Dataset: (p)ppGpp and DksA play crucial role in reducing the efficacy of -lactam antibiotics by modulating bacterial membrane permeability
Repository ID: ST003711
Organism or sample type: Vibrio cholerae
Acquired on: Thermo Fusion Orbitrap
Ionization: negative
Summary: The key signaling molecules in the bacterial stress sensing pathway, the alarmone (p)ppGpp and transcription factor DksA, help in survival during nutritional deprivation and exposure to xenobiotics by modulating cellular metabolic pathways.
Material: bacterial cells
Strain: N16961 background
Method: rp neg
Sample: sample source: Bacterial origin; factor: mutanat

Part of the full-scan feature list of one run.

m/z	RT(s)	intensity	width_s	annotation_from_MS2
187.098	503	8.2e5	7	Azelaic acid, C9H16O4 [M-H]-
247.001	503	1.3e5	20
209.080	503	9.6e4	7	C9H14NaO4-
228.991	503	9.5e4	21
241.011	503	6.3e4	34
245.002	504	7.3e4	23
145.087	504	6.3e4	7
171.103	506	4.1e4	9
273.017	508	4.9e4	87
323.014	510	8.4e4	68
337.029	510	4.4e4	60
224.996	510	3.6e4	43
265.951	511	5.3e4	186
308.998	515	2.0e5	36	C7H5F7NaO4-
279.007	515	7.7e4	20
197.963	515	4.1e4	195
306.982	515	3.9e4	27
336.993	515	3.5e4	59
446.906	515	3.5e4	128
129.976	517	2.7e5	323
119.947	517	9.9e4	268
310.931	517	5.7e4	183
401.926	517	4.1e4	146
305.023	517	3.9e4	73
294.982	520	2.0e5	11
230.986	520	7.4e4	16
223.000	520	3.9e4	53
262.992	522	9.5e4	20
368.999	522	4.8e4	48
353.004	522	4.6e4	66
232.986	522	4.4e4	11
264.992	524	4.4e5	11
355.020	524	9.2e4	55
351.009	524	4.1e4	53
242.986	524	3.4e4	32
296.998	526	1.7e5	9
341.004	526	1.5e5	44
201.113	526	1.5e5	7
238.995	526	5.5e4	21
310.997	527	6.8e4	14
387.026	527	6.4e4	50
248.997	527	5.5e4	16
327.987	527	3.7e4	12
288.992	527	3.7e4	64
246.981	529	1.3e5	12
121.944	529	3.5e4	266
358.995	531	1.6e5	36
242.944	531	9.8e4	266
312.973	531	4.1e4	9
373.010	533	1.5e5	48
378.919	533	5.5e4	147
401.006	533	4.3e4	48
354.984	533	3.4e4	43
326.989	535	1.6e5	37
333.938	535	6.2e4	174
268.986	535	3.6e4	25
748.174	536	1.7e5	5
281.003	536	4.7e4	20
405.017	538	9.5e4	45
386.990	538	4.7e4	48
418.996	538	4.6e4	43
278.987	538	4.6e4	20
419.032	538	4.3e4	45
329.004	538	4.3e4	36
166.051	538	3.8e4	7
391.001	540	1.6e5	41
253.108	540	6.6e4	7	C13H17O5-
245.002	540	5.6e4	12
403.001	540	4.7e4	55
303.007	540	3.3e4	64
251.093	542	1.9e5	7	C13H15O5-
306.998	542	6.0e4	34
320.998	542	5.4e4	52
361.010	542	5.0e4	30
356.999	542	4.3e4	41
289.008	542	3.4e4	50
256.986	543	1.5e5	9
259.001	543	1.0e5	11
344.979	543	8.7e4	12
280.983	543	6.0e4	11
343.004	543	3.9e4	9
465.018	543	3.5e4	55
433.012	543	3.3e4	53
452.923	545	5.4e4	119
370.995	545	5.2e4	57
385.010	545	4.8e4	46
300.992	545	4.3e4	46
248.961	547	2.1e5	169
376.985	547	1.1e5	30
215.129	547	8.0e4	7
384.936	547	7.4e4	137
437.023	547	6.4e4	45
282.982	549	1.2e5	11
423.007	549	1.2e5	39
180.973	549	9.6e4	369
328.988	549	6.4e4	11
379.001	549	6.1e4	32
325.009	549	4.5e4	29
102.957	551	1.1e5	218
455.014	551	8.4e4	48
338.989	551	6.1e4	36
469.029	551	6.0e4	45
374.990	551	4.8e4	32
346.994	551	4.6e4	25
294.982	551	4.3e4	11
284.997	551	4.1e4	52
332.998	551	3.8e4	64
451.039	551	3.8e4	43
362.941	551	3.4e4	139
294.954	551	3.3e4	149
314.989	552	2.4e5	9
274.976	552	1.3e5	9
440.998	552	1.0e5	41
408.992	552	9.9e4	39
487.020	552	8.7e4	41
305.003	552	6.2e4	39
360.994	552	5.7e4	9
238.932	552	5.7e4	156
451.002	552	4.1e4	52
193.087	554	7.1e5	7	C11H13O3-
240.991	554	4.1e4	48
463.161	554	3.6e4	18
382.995	554	3.5e4	57
253.145	556	4.6e5	7
251.093	556	2.1e5	7
207.103	556	2.1e5	7
473.004	556	8.6e4	48
483.009	556	4.4e4	55
501.035	556	4.3e4	45
515.014	556	3.9e4	55
417.017	556	3.7e4	52
318.982	558	4.5e4	36
324.989	558	4.4e4	30
500.999	558	4.0e4	57
415.001	558	3.7e4	55
104.954	558	3.6e4	156
458.989	560	5.6e4	39
356.979	560	4.0e4	39
316.948	561	1.4e5	146
505.010	561	8.9e4	43
322.994	561	8.4e4	39
519.026	561	5.8e4	45
343.000	561	5.6e4	27
306.919	561	5.2e4	133
226.966	561	5.1e4	178
435.007	561	4.8e4	52
467.014	561	4.7e4	50
394.976	561	4.7e4	12
551.032	561	4.6e4	48
337.009	561	4.5e4	37
350.989	561	4.3e4	61
298.993	561	4.2e4	14
375.006	561	4.1e4	36
302.987	561	3.9e4	53
334.993	561	3.8e4	46
420.992	561	3.6e4	52
468.993	561	3.5e4	55
317.003	561	3.4e4	50
449.023	561	3.4e4	50
537.017	563	7.4e4	45
355.000	563	7.0e4	32
490.995	563	6.5e4	45
485.004	563	5.0e4	50
396.991	563	4.8e4	29
533.005	563	3.8e4	57
411.007	563	3.6e4	45
447.007	563	3.5e4	50
321.211	563	3.4e4	21
420.251	567	1.1e7	7	C22H34N3O5-
374.245	567	1.9e6	5	C21H32N3O3-
410.222	567	4.9e5	7
787.472	567	5.0e4	9
452.998	570	4.5e4	53
432.992	570	3.7e4	48
499.020	570	3.5e4	55
293.176	572	1.8e6	7
361.163	572	1.8e5	7
523.001	572	7.4e4	46
146.966	574	3.5e5	29
555.007	574	7.0e4	45
392.997	574	4.1e4	30
426.982	574	4.0e4	43
583.039	574	4.0e4	45
470.989	574	3.8e4	43
597.018	574	3.7e4	48
531.026	574	3.6e4	45
583.002	574	3.6e4	50
447.134	576	5.7e5	7
360.990	576	5.9e4	16
190.928	576	5.9e4	146
569.023	576	5.6e4	46
517.010	576	4.3e4	45
565.011	576	4.1e4	48
416.997	576	3.9e4	36
464.998	576	3.9e4	53
388.986	576	3.8e4	53
419.012	576	3.5e4	32
243.160	577	1.3e5	5
372.990	577	7.2e4	25
601.029	577	5.7e4	43
